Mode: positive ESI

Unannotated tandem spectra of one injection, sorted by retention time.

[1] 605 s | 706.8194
mz 81.0310 abund 7, mz 154.1251 abund 9, mz 285.9660 abund 7, mz 296.2908 abund 8, mz 303.2133 abund 7, mz 305.8675 abund 8, mz 327.0825 abund 13, mz 390.3029 abund 7, mz 409.2593 abund 8, mz 495.2441 abund 8, mz 495.3509 abund 11, mz 548.6225 abund 7, mz 551.3243 abund 25, mz 607.3858 abund 13, mz 663.4494 abund 27, mz 664.4615 abund 22, mz 704.5143 abund 8, mz 706.8196 abund 100

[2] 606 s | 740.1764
mz 157.1277 abund 19, mz 231.1551 abund 17, mz 245.1131 abund 14, mz 251.9781 abund 19, mz 267.1219 abund 15, mz 313.1893 abund 14, mz 325.2183 abund 18, mz 365.7480 abund 15, mz 685.4297 abund 42, mz 686.4416 abund 20, mz 700.2216 abund 15, mz 727.9741 abund 14, mz 731.7275 abund 18, mz 736.5552 abund 17, mz 737.4644 abund 24, mz 738.5123 abund 15, mz 738.5903 abund 30, mz 740.1717 abund 100

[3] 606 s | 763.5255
mz 80.9505 abund 9, mz 101.0719 abund 100, mz 123.0802 abund 9, mz 132.9835 abund 9, mz 192.9658 abund 9, mz 244.1608 abund 11, mz 336.1993 abund 9, mz 337.2346 abund 15, mz 355.3866 abund 13, mz 418.3315 abund 9, mz 425.2257 abund 10, mz 448.9944 abund 12, mz 512.3398 abund 9, mz 619.2833 abund 9, mz 706.1895 abund 16, mz 725.4981 abund 9, mz 740.1159 abund 12, mz 761.2938 abund 10

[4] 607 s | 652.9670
mz 99.0807 abund 8, mz 123.0382 abund 11, mz 197.0697 abund 9, mz 213.0097 abund 8, mz 219.0606 abund 8, mz 244.9162 abund 8, mz 311.2954 abund 18, mz 325.1719 abund 9, mz 369.1712 abund 9, mz 369.2622 abund 10, mz 415.3306 abund 8, mz 481.2842 abund 10, mz 610.0073 abund 8, mz 636.9243 abund 10, mz 649.4463 abund 16, mz 650.9482 abund 23, mz 651.4259 abund 9, mz 652.9626 abund 100

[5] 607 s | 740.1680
mz 99.0824 abund 20, mz 185.1230 abund 14, mz 217.1091 abund 21, mz 233.1418 abund 19, mz 254.1849 abund 13, mz 331.2061 abund 14, mz 551.0221 abund 13, mz 604.5632 abund 13, mz 605.3908 abund 13, mz 622.7741 abund 13, mz 652.9801 abund 21, mz 680.4661 abund 21, mz 700.0481 abund 18, mz 737.5137 abund 38, mz 737.5742 abund 15, mz 737.7951 abund 15, mz 738.5048 abund 65, mz 740.1709 abund 100

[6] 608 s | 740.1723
mz 215.1515 abund 28, mz 240.9662 abund 26, mz 245.1427 abund 29, mz 263.1874 abund 32, mz 278.9267 abund 33, mz 325.2110 abund 39, mz 327.1287 abund 28, mz 418.2922 abund 29, mz 424.0372 abund 34, mz 427.2833 abund 38, mz 673.5493 abund 31, mz 685.4420 abund 71, mz 731.3174 abund 28, mz 736.8040 abund 28, mz 737.7792 abund 32, mz 738.5031 abund 87, mz 738.5595 abund 62, mz 740.1776 abund 100

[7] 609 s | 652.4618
mz 117.0921 abund 9, mz 261.1230 abund 7, mz 287.9113 abund 7, mz 349.1928 abund 7, mz 366.1397 abund 7, mz 393.2993 abund 8, mz 534.4946 abund 7, mz 588.8893 abund 9, mz 595.5811 abund 7, mz 613.4088 abund 8, mz 627.0281 abund 9, mz 631.9964 abund 10, mz 636.9871 abund 8, mz 649.4435 abund 20, mz 649.9843 abund 18, mz 650.4562 abund 14, mz 650.9406 abund 7, mz 652.4640 abund 100

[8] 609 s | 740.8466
mz 101.0934 abund 30, mz 219.1648 abund 20, mz 237.1773 abund 22, mz 293.6882 abund 24, mz 303.2159 abund 18, mz 377.8016 abund 18, mz 554.3107 abund 21, mz 576.3806 abund 28, mz 603.5570 abund 31, mz 718.6979 abund 24, mz 721.1624 abund 21, mz 735.6498 abund 20, mz 738.5090 abund 73, mz 738.7527 abund 100, mz 738.8556 abund 30, mz 739.0099 abund 99, mz 739.2534 abund 54, mz 740.8417 abund 64

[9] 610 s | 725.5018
mz 108.0830 abund 5, mz 267.1704 abund 8, mz 351.2316 abund 5, mz 505.3574 abund 7, mz 552.3491 abund 4, mz 583.3898 abund 5, mz 663.4557 abund 6, mz 685.4339 abund 100, mz 686.4351 abund 28, mz 687.4462 abund 9, mz 696.4945 abund 7, mz 706.5226 abund 6, mz 721.4781 abund 5, mz 723.5458 abund 5, mz 723.6191 abund 5, mz 723.9210 abund 5, mz 723.9944 abund 6, mz 725.4941 abund 29

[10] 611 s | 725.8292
mz 175.1364 abund 13, mz 186.1232 abund 8, mz 234.0063 abund 9, mz 447.3000 abund 9, mz 495.2642 abund 8, mz 564.3678 abund 8, mz 612.4317 abund 8, mz 663.4597 abund 8, mz 685.4350 abund 100, mz 686.4365 abund 47, mz 687.4512 abund 12, mz 706.2501 abund 10, mz 722.4607 abund 11, mz 723.5846 abund 9, mz 723.8420 abund 11, mz 724.0000 abund 17, mz 724.2494 abund 31, mz 725.8303 abund 54

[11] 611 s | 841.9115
mz 101.0600 abund 12, mz 257.1719 abund 11, mz 273.1818 abund 12, mz 279.1305 abund 10, mz 410.2600 abund 10, mz 441.3041 abund 10, mz 581.5226 abund 10, mz 589.2353 abund 10, mz 635.3855 abund 12, mz 656.6819 abund 11, mz 706.8600 abund 13, mz 725.4946 abund 11, mz 823.2222 abund 13, mz 827.0336 abund 11, mz 828.5031 abund 11, mz 837.5537 abund 18, mz 838.9284 abund 13, mz 841.9229 abund 100

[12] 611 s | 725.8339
mz 88.0414 abund 6, mz 108.0862 abund 6, mz 151.1122 abund 6, mz 243.1558 abund 7, mz 297.8856 abund 6, mz 374.3607 abund 8, mz 402.8680 abund 6, mz 496.3281 abund 8, mz 565.3813 abund 6, mz 631.2408 abund 6, mz 664.4532 abund 9, mz 665.4540 abund 7, mz 685.4346 abund 100, mz 686.4445 abund 49, mz 687.4348 abund 11, mz 721.1981 abund 8, mz 723.9046 abund 6, mz 725.8302 abund 44

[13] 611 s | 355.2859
mz 82.9424 abund 3, mz 120.9902 abund 7, mz 188.1037 abund 4, mz 196.0659 abund 4, mz 287.1567 abund 3, mz 353.1917 abund 2, mz 353.2220 abund 5, mz 353.2545 abund 2, mz 353.3524 abund 11, mz 355.2822 abund 100

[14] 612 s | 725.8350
mz 117.0913 abund 9, mz 325.2184 abund 8, mz 353.2312 abund 10, mz 363.9112 abund 7, mz 402.2866 abund 7, mz 435.9680 abund 10, mz 468.2781 abund 11, mz 496.3156 abund 7, mz 552.3507 abund 8, mz 619.4023 abund 9, mz 685.4428 abund 32, mz 686.4448 abund 19, mz 686.5043 abund 10, mz 687.4421 abund 9, mz 706.1775 abund 7, mz 722.4797 abund 7, mz 724.2496 abund 12, mz 725.8307 abund 100

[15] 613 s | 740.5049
mz 159.1385 abund 8, mz 177.1484 abund 6, mz 195.0395 abund 7, mz 207.0676 abund 6, mz 233.1739 abund 14, mz 242.8524 abund 8, mz 326.7147 abund 9, mz 326.9684 abund 5, mz 419.0257 abund 7, mz 457.3014 abund 8, mz 494.9520 abund 6, mz 590.7281 abund 6, mz 724.2547 abund 7, mz 737.7849 abund 6, mz 738.2479 abund 7, mz 738.5115 abund 25, mz 738.7528 abund 50, mz 740.5042 abund 100

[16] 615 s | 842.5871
mz 251.1180 abund 20, mz 438.2921 abund 40, mz 447.2795 abund 22, mz 505.3240 abund 21, mz 589.0595 abund 20, mz 614.8487 abund 19, mz 789.5375 abund 39, mz 805.3651 abund 19, mz 828.7403 abund 23, mz 838.5612 abund 21, mz 838.6754 abund 23, mz 839.0983 abund 21, mz 839.6615 abund 32, mz 839.8576 abund 25, mz 839.9335 abund 19, mz 840.5948 abund 31, mz 840.6464 abund 20, mz 842.5851 abund 100

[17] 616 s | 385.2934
mz 82.9451 abund 4, mz 123.0357 abund 4, mz 135.0373 abund 4, mz 178.9939 abund 4, mz 203.0233 abund 4, mz 203.0741 abund 4, mz 218.9253 abund 5, mz 220.0516 abund 3, mz 233.0766 abund 3, mz 286.8422 abund 5, mz 307.1567 abund 3, mz 315.1177 abund 4, mz 315.9680 abund 3, mz 318.9962 abund 3, mz 358.2082 abund 4, mz 383.1832 abund 3, mz 383.2756 abund 11, mz 385.2927 abund 100

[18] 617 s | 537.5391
mz 135.0003 abund 8, mz 138.0597 abund 8, mz 163.0919 abund 10, mz 183.1384 abund 8, mz 199.1481 abund 12, mz 203.0366 abund 8, mz 249.8635 abund 7, mz 281.2906 abund 8, mz 282.2781 abund 100, mz 283.2841 abund 10, mz 283.8016 abund 11, mz 284.2706 abund 7, mz 285.8115 abund 9, mz 299.3027 abund 21, mz 374.2139 abund 8, mz 381.7994 abund 9, mz 489.7877 abund 9, mz 537.5381 abund 58

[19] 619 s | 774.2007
mz 110.0756 abund 14, mz 177.0846 abund 13, mz 242.1006 abund 15, mz 267.1249 abund 15, mz 373.9073 abund 12, mz 389.2462 abund 13, mz 417.2263 abund 14, mz 520.2085 abund 13, mz 643.1967 abund 12, mz 738.5234 abund 17, mz 755.1082 abund 15, mz 758.0128 abund 13, mz 770.4185 abund 15, mz 770.6213 abund 100, mz 771.5788 abund 17, mz 771.6227 abund 31, mz 772.2740 abund 14, mz 774.2028 abund 49

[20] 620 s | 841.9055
mz 305.1405 abund 40, mz 325.2226 abund 47, mz 347.1840 abund 35, mz 350.9131 abund 35, mz 389.0112 abund 38, mz 400.7678 abund 36, mz 401.1779 abund 36, mz 438.7798 abund 69, mz 675.4127 abund 35, mz 684.9587 abund 35, mz 768.3068 abund 38, mz 788.8740 abund 38, mz 837.5640 abund 48, mz 837.8906 abund 100, mz 838.2332 abund 89, mz 838.5904 abund 47, mz 839.6632 abund 58, mz 840.1666 abund 37

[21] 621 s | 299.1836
mz 116.0694 abund 8, mz 161.0167 abund 8, mz 184.8894 abund 5, mz 265.0706 abund 6, mz 297.2448 abund 6, mz 299.1859 abund 100

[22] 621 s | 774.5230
mz 186.1248 abund 17, mz 292.2832 abund 8, mz 293.1763 abund 8, mz 493.2520 abund 8, mz 549.1017 abund 8, mz 671.8203 abund 10, mz 682.7972 abund 8, mz 725.5043 abund 10, mz 738.6361 abund 8, mz 745.1721 abund 8, mz 770.6053 abund 30, mz 771.0001 abund 9, mz 771.5196 abund 14, mz 771.6282 abund 23, mz 771.7721 abund 9, mz 772.0495 abund 8, mz 772.8835 abund 9, mz 774.5289 abund 100

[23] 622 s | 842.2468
mz 277.9120 abund 9, mz 341.1681 abund 11, mz 383.9977 abund 10, mz 479.2190 abund 9, mz 495.9340 abund 9, mz 507.3347 abund 12, mz 509.1455 abund 8, mz 528.8800 abund 8, mz 633.3972 abund 10, mz 818.8993 abund 10, mz 829.9303 abund 9, mz 837.8919 abund 11, mz 838.2326 abund 20, mz 838.5779 abund 24, mz 838.9690 abund 11, mz 840.2571 abund 18, mz 840.6630 abund 13, mz 842.2484 abund 100

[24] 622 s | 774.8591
mz 123.0404 abund 20, mz 133.9874 abund 19, mz 181.0932 abund 20, mz 195.1496 abund 33, mz 233.1786 abund 48, mz 236.7990 abund 19, mz 325.2182 abund 26, mz 384.1252 abund 21, mz 397.1782 abund 23, mz 409.2722 abund 36, mz 543.2085 abund 19, mz 598.9045 abund 26, mz 722.2044 abund 35, mz 731.0352 abund 21, mz 771.6349 abund 55, mz 772.5243 abund 21, mz 773.2073 abund 36, mz 774.8665 abund 100

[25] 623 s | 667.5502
mz 115.9646 abund 8, mz 162.9019 abund 6, mz 282.0913 abund 8, mz 292.0386 abund 9, mz 311.2864 abund 8, mz 333.1921 abund 7, mz 351.2155 abund 6, mz 351.7301 abund 7, mz 356.2145 abund 9, mz 378.0464 abund 6, mz 397.7420 abund 7, mz 510.9692 abund 10, mz 524.8741 abund 6, mz 630.4486 abund 6, mz 664.4614 abund 7, mz 664.9328 abund 9, mz 665.4678 abund 21, mz 667.5464 abund 100

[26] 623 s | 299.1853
mz 107.0473 abund 6, mz 115.9641 abund 10, mz 169.0923 abund 7, mz 252.8888 abund 6, mz 253.1795 abund 16, mz 255.0212 abund 5, mz 259.9694 abund 5, mz 283.1721 abund 6, mz 285.0891 abund 5, mz 297.2393 abund 17, mz 299.1828 abund 100

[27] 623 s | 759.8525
mz 87.0454 abund 9, mz 101.0712 abund 12, mz 153.0584 abund 10, mz 216.1376 abund 10, mz 267.1770 abund 10, mz 383.9254 abund 9, mz 473.3187 abund 10, mz 587.0162 abund 11, mz 725.5016 abund 11, mz 737.0085 abund 12, mz 737.5027 abund 11, mz 752.8628 abund 10, mz 757.6245 abund 39, mz 757.8817 abund 15, mz 758.1202 abund 11, mz 758.2006 abund 11, mz 758.3149 abund 11, mz 759.8481 abund 100

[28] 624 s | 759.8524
mz 101.0705 abund 11, mz 117.0995 abund 8, mz 323.1426 abund 7, mz 336.7218 abund 8, mz 384.2660 abund 8, mz 588.2247 abund 15, mz 608.5458 abund 7, mz 613.3789 abund 7, mz 696.9319 abund 8, mz 718.4584 abund 7, mz 737.1362 abund 7, mz 740.4918 abund 7, mz 745.7374 abund 8, mz 747.0001 abund 7, mz 756.9740 abund 10, mz 757.6120 abund 31, mz 758.3103 abund 11, mz 759.8560 abund 100

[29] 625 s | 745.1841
mz 87.0430 abund 23, mz 175.0307 abund 22, mz 177.0356 abund 22, mz 247.2407 abund 21, mz 259.9098 abund 23, mz 416.2481 abund 21, mz 477.8088 abund 23, mz 533.0176 abund 24, mz 579.1674 abund 23, mz 579.6076 abund 23, mz 671.4609 abund 27, mz 686.4391 abund 22, mz 723.1797 abund 21, mz 741.4928 abund 25, mz 741.5537 abund 22, mz 743.5177 abund 28, mz 743.6506 abund 44, mz 745.1832 abund 100

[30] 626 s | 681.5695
mz 125.1043 abund 9, mz 187.1064 abund 8, mz 208.9057 abund 10, mz 237.1131 abund 9, mz 289.0958 abund 12, mz 325.1966 abund 11, mz 345.2078 abund 9, mz 402.9207 abund 12, mz 437.9579 abund 8, mz 466.8465 abund 11, mz 495.2737 abund 10, mz 526.8421 abund 12, mz 588.7560 abund 10, mz 651.4510 abund 9, mz 678.4442 abund 11, mz 679.5341 abund 22, mz 679.7111 abund 10, mz 681.5667 abund 100

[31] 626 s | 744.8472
mz 117.0919 abund 15, mz 117.9571 abund 9, mz 146.9651 abund 10, mz 403.2824 abund 11, mz 447.2888 abund 10, mz 505.3280 abund 8, mz 547.3857 abund 8, mz 554.3563 abund 8, mz 563.0091 abund 9, mz 589.3875 abund 9, mz 661.3628 abund 11, mz 679.1910 abund 8, mz 727.1605 abund 8, mz 734.2148 abund 10, mz 741.5712 abund 17, mz 742.4907 abund 9, mz 743.1828 abund 9, mz 744.8497 abund 100

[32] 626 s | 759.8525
mz 99.0818 abund 7, mz 135.0063 abund 10, mz 137.0576 abund 16, mz 175.1303 abund 8, mz 191.0676 abund 8, mz 238.9879 abund 8, mz 405.1958 abund 8, mz 494.9937 abund 8, mz 597.3214 abund 8, mz 722.6893 abund 11, mz 739.2521 abund 15, mz 752.4099 abund 8, mz 756.0449 abund 9, mz 756.3857 abund 8, mz 756.5074 abund 8, mz 757.6238 abund 29, mz 758.1374 abund 10, mz 759.8528 abund 100

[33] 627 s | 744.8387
mz 186.1089 abund 6, mz 189.0484 abund 8, mz 192.8939 abund 7, mz 195.8089 abund 6, mz 239.1273 abund 9, mz 398.8378 abund 8, mz 402.2291 abund 7, mz 521.1134 abund 8, mz 583.4366 abund 7, mz 649.3503 abund 8, mz 691.6934 abund 8, mz 740.8364 abund 15, mz 741.1733 abund 8, mz 742.0157 abund 7, mz 742.5296 abund 15, mz 742.5970 abund 9, mz 743.2357 abund 7, mz 744.8454 abund 100

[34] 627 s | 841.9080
mz 185.0840 abund 6, mz 317.2066 abund 6, mz 409.7648 abund 7, mz 447.2957 abund 6, mz 612.3246 abund 5, mz 630.8590 abund 6, mz 758.5252 abund 6, mz 773.0020 abund 5, mz 783.8646 abund 6, mz 836.3032 abund 7, mz 837.8979 abund 22, mz 838.2505 abund 5, mz 838.5505 abund 5, mz 838.5963 abund 6, mz 838.7242 abund 5, mz 839.5372 abund 7, mz 839.9131 abund 10, mz 841.9136 abund 100

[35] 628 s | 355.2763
mz 168.9981 abund 4, mz 209.1147 abund 4, mz 256.0979 abund 5, mz 272.9785 abund 4, mz 289.1186 abund 3, mz 291.1066 abund 4, mz 293.1983 abund 3, mz 295.1525 abund 4, mz 296.1505 abund 6, mz 307.1458 abund 4, mz 309.3116 abund 5, mz 312.9796 abund 3, mz 329.1944 abund 4, mz 335.0007 abund 4, mz 353.1952 abund 8, mz 353.2650 abund 15, mz 353.3534 abund 22, mz 355.2811 abund 100

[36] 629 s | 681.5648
mz 99.0744 abund 6, mz 109.0972 abund 7, mz 173.0928 abund 7, mz 192.9994 abund 5, mz 196.0688 abund 5, mz 226.9589 abund 6, mz 297.1897 abund 6, mz 314.9915 abund 5, mz 407.2094 abund 6, mz 515.2174 abund 7, mz 530.0041 abund 5, mz 615.5381 abund 6, mz 615.9714 abund 5, mz 644.1041 abund 7, mz 657.7702 abund 6, mz 679.5331 abund 6, mz 679.9901 abund 10, mz 681.5602 abund 100

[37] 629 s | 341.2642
mz 115.9658 abund 5, mz 135.0011 abund 5, mz 161.0182 abund 7, mz 165.0475 abund 7, mz 191.9004 abund 5, mz 197.0827 abund 9, mz 203.0520 abund 9, mz 229.0275 abund 5, mz 240.2126 abund 5, mz 254.9931 abund 5, mz 267.1060 abund 5, mz 273.1075 abund 5, mz 274.1171 abund 9, mz 298.9956 abund 6, mz 339.1845 abund 12, mz 339.3201 abund 4, mz 341.2662 abund 100

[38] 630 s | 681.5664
mz 178.9009 abund 6, mz 187.0080 abund 6, mz 190.8997 abund 8, mz 237.1023 abund 5, mz 267.1312 abund 6, mz 268.0846 abund 8, mz 292.9474 abund 7, mz 296.1537 abund 6, mz 350.8908 abund 6, mz 361.1913 abund 6, mz 369.3462 abund 5, mz 543.0255 abund 6, mz 552.3355 abund 5, mz 575.0308 abund 8, mz 648.1006 abund 5, mz 665.7173 abund 6, mz 678.4705 abund 6, mz 681.5604 abund 100

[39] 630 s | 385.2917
mz 89.0573 abund 2, mz 123.0432 abund 3, mz 162.0640 abund 4, mz 189.0490 abund 3, mz 212.2029 abund 2, mz 219.0514 abund 5, mz 223.1266 abund 3, mz 231.0380 abund 2, mz 247.1621 abund 3, mz 251.1021 abund 2, mz 300.0028 abund 3, mz 317.9980 abund 5, mz 318.9653 abund 4, mz 326.9841 abund 3, mz 343.1526 abund 3, mz 383.2760 abund 10, mz 385.2917 abund 100

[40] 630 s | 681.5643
mz 123.0483 abund 6, mz 165.0504 abund 4, mz 215.0260 abund 4, mz 239.0910 abund 4, mz 245.1349 abund 6, mz 252.1331 abund 4, mz 347.7521 abund 4, mz 367.0025 abund 4, mz 402.8079 abund 4, mz 481.3385 abund 4, mz 533.0026 abund 4, mz 571.4955 abund 4, mz 584.4033 abund 6, mz 660.9130 abund 5, mz 664.9384 abund 4, mz 679.3639 abund 4, mz 679.4847 abund 7, mz 681.5636 abund 100

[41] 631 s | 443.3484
mz 131.0899 abund 70, mz 191.0007 abund 50, mz 191.0297 abund 62, mz 228.8965 abund 65, mz 241.0690 abund 65, mz 241.1516 abund 85, mz 270.9768 abund 50, mz 272.9788 abund 57, mz 279.1200 abund 55, mz 279.1816 abund 85, mz 290.9839 abund 55, mz 323.0778 abund 77, mz 326.9967 abund 50, mz 367.1550 abund 50, mz 401.4191 abund 43, mz 441.2219 abund 88, mz 441.3219 abund 67, mz 441.3567 abund 100
